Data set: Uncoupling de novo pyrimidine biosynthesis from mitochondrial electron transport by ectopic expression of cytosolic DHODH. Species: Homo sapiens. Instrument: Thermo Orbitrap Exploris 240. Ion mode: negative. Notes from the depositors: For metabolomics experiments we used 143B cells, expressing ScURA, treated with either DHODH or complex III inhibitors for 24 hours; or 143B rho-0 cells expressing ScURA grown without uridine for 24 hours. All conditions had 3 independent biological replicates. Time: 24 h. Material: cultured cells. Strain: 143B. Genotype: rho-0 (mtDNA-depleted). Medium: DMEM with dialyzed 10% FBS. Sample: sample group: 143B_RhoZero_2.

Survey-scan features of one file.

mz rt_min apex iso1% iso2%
112.937 11.78 4.9e5 - -
173.104 11.81 7.0e5 - -
166.994 11.81 1.3e5 - -
525.032 11.83 2.1e5 - -
185.082 11.85 1.5e5 - -
185.155 11.86 1.2e5 - -
171.139 11.88 4.4e5 - -
146.025 11.88 1.9e5 - -
285.271 11.88 1.8e5 - -
371.050 11.88 1.5e5 - -
216.925 11.88 1.4e5 - -
239.140 11.89 2.9e5 - -
237.134 11.89 2.2e5 - -
272.888 11.94 1.5e5 - -
583.801 11.94 1.3e5 - -
115.076 11.94 1.2e5 - -
60.969 11.96 1.4e5 - -
61.000 11.97 6.1e5 - -
410.849 11.99 2.2e5 - -
234.936 12.00 2.5e5 - -
227.992 12.00 1.4e5 - -
199.098 12.02 1.3e5 - -
103.999 12.02 1.2e5 - -
392.876 12.03 2.6e5 - -
226.862 12.05 4.5e5 - -
351.923 12.05 2.0e5 - -
213.150 12.05 1.5e5 - -
71.014 12.05 1.2e5 - -
60.986 12.11 6.4e5 - -
394.872 12.11 1.8e5 - -
187.097 12.11 1.1e5 - -
78.959 12.14 4.2e5 - -
406.840 12.14 2.2e5 - -
85.029 12.14 1.7e5 - -
194.906 12.17 1.0e6 - -
226.865 12.17 3.4e5 - -
199.000 12.17 1.8e5 - -
87.045 12.19 1.2e5 - -
239.140 12.20 2.3e5 - -
448.897 12.20 2.2e5 - -
281.160 12.22 1.8e5 - -
185.155 12.22 1.4e5 - -
285.271 12.22 1.3e5 - -
60.986 12.24 6.2e5 - -
410.849 12.28 2.1e5 - -
430.993 12.28 1.6e5 - -
162.982 12.30 2.7e5 - -
216.925 12.31 1.3e5 - -
60.999 12.33 5.9e5 - -
234.923 12.33 3.5e5 - -
299.026 12.33 1.1e5 - -
428.822 12.36 1.8e5 - -
724.831 12.38 5.1e5 - -
115.004 12.39 1.6e5 - -
163.062 12.41 2.8e5 - -
350.913 12.41 1.7e5 - -
60.986 12.44 6.5e5 - -
272.934 12.44 3.6e5 - -
184.961 12.44 2.0e5 - -
570.835 12.44 1.7e5 - -
470.879 12.46 2.3e5 - -
647.838 12.47 1.4e5 - -
131.071 12.47 1.4e5 - -
548.854 12.49 2.7e5 - -
269.249 12.49 1.7e5 - -
134.047 12.50 1.4e5 - -
276.880 12.50 1.4e5 - -
60.999 12.52 5.0e5 - -
372.890 12.52 3.0e5 - -
84.009 12.52 2.9e5 - -
100.986 12.52 2.1e5 - -
128.035 12.52 1.4e5 - -
218.921 12.55 1.5e5 - -
87.045 12.56 2.5e5 - -
430.993 12.56 1.2e5 - -
78.959 12.58 3.9e5 - -
194.906 12.61 6.4e5 - -
165.041 12.61 1.6e5 - -
212.913 12.63 1.5e5 - -
166.994 12.63 1.4e5 - -
85.029 12.64 2.3e5 - -
157.123 12.66 1.9e5 - -
89.043 12.67 1.4e5 - -
60.999 12.70 6.7e5 - -
344.319 12.72 2.7e5 - -
812.812 12.72 2.2e5 - -
428.822 12.72 1.8e5 - -
199.134 12.72 1.7e5 - -
636.848 12.72 1.7e5 - -
388.875 12.72 1.1e5 - -
407.838 12.74 1.6e5 - -
572.812 12.74 1.5e5 - -
96.960 12.77 2.4e5 - -
724.831 12.78 6.5e5 - -
185.118 12.78 2.5e5 - -
410.849 12.78 1.7e5 - -
71.014 12.78 1.4e5 - -
78.959 12.80 4.9e5 - -
216.925 12.80 1.8e5 - -
214.937 12.81 4.8e5 - -
89.043 12.81 2.1e5 - -
205.160 12.81 1.3e5 - -
226.861 12.83 2.8e5 - -
234.936 12.83 2.2e5 - -
131.071 12.83 2.1e5 - -
237.134 12.83 2.0e5 - -
90.971 12.83 1.6e5 - -
68.996 12.83 1.3e5 - -
102.064 12.84 1.4e5 - -
549.853 12.86 1.5e5 - -
86.975 12.88 5.4e5 - -
143.108 12.88 2.1e5 - -
166.994 12.88 1.4e5 - -
257.240 12.89 3.2e5 - -
564.831 12.89 2.6e5 - -
550.842 12.89 1.7e5 - -
351.923 12.91 3.3e5 - -
226.864 12.92 4.8e5 - -
344.319 12.92 2.3e5 - -
269.249 12.92 2.0e5 - -
199.134 12.92 1.9e5 - -
388.875 12.95 1.4e5 - -
60.999 12.97 4.8e5 - -
294.916 12.97 2.2e5 - -
218.921 12.97 1.6e5 - -
85.030 12.97 1.6e5 - -
281.249 12.99 2.8e5 - -
388.867 12.99 2.5e5 - -
94.991 12.99 1.7e5 - -
448.897 13.00 2.6e5 - -
648.822 13.00 1.9e5 - -
184.961 13.02 3.0e5 - -
350.927 13.02 1.4e5 - -
89.043 13.02 1.3e5 - -
88.004 13.02 1.1e5 - -
143.071 13.03 2.6e5 - -
199.000 13.03 1.7e5 - -
82.030 13.03 1.5e5 - -
239.140 13.05 2.9e5 - -
407.837 13.05 1.6e5 - -
165.041 13.05 1.5e5 - -
386.044 13.06 1.4e5 - -
352.924 13.08 3.3e5 - -
100.986 13.10 1.6e5 - -
90.971 13.14 1.9e5 - -
143.108 13.14 1.7e5 - -
115.004 13.14 1.2e5 - -
60.991 13.17 9.0e5 - -
428.822 13.17 1.3e5 - -
218.921 13.17 1.3e5 - -
271.228 13.19 1.8e5 - -
253.217 13.20 3.4e5 - -
272.887 13.20 2.2e5 - -
430.993 13.20 1.9e5 - -
60.986 13.22 5.7e5 - -
175.960 13.22 3.3e5 - -
528.888 13.22 1.7e5 - -
185.082 13.22 1.2e5 - -
812.812 13.24 1.2e5 - -
61.000 13.25 4.9e5 - -
157.123 13.25 2.3e5 - -
176.961 13.27 3.6e5 - -
249.885 13.28 2.6e5 - -
185.155 13.28 1.9e5 - -
570.836 13.28 1.9e5 - -
582.804 13.28 1.9e5 - -
226.862 13.30 4.5e5 - -
636.847 13.31 2.9e5 - -
131.071 13.33 1.7e5 - -
94.991 13.33 1.7e5 - -
218.920 13.35 1.3e5 - -
84.009 13.36 2.9e5 - -
394.871 13.36 2.5e5 - -
410.849 13.36 1.4e5 - -
702.848 13.38 4.6e5 - -
213.186 13.38 1.7e5 - -
103.999 13.39 9.6e4 - -
234.936 13.41 2.3e5 - -
281.161 13.41 1.7e5 - -
60.986 13.42 3.8e5 - -
647.838 13.42 2.1e5 - -
199.134 13.42 1.4e5 - -
60.009 13.44 7.8e5 - -
294.916 13.44 1.6e5 - -
166.994 13.44 1.3e5 - -
272.887 13.45 2.0e5 - -
272.924 13.49 1.0e6 - -
78.959 13.49 3.7e5 - -
216.925 13.49 2.5e5 - -
374.878 13.50 3.0e5 - -
248.887 13.50 2.3e5 - -
550.842 13.50 1.9e5 - -
71.014 13.52 1.5e5 - -
102.064 13.52 1.0e5 - -
78.959 13.53 3.2e5 - -
82.030 13.53 2.5e5 - -
388.867 13.53 2.0e5 - -
550.830 13.55 1.3e5 - -
185.118 13.56 2.2e5 - -
582.804 13.56 1.4e5 - -
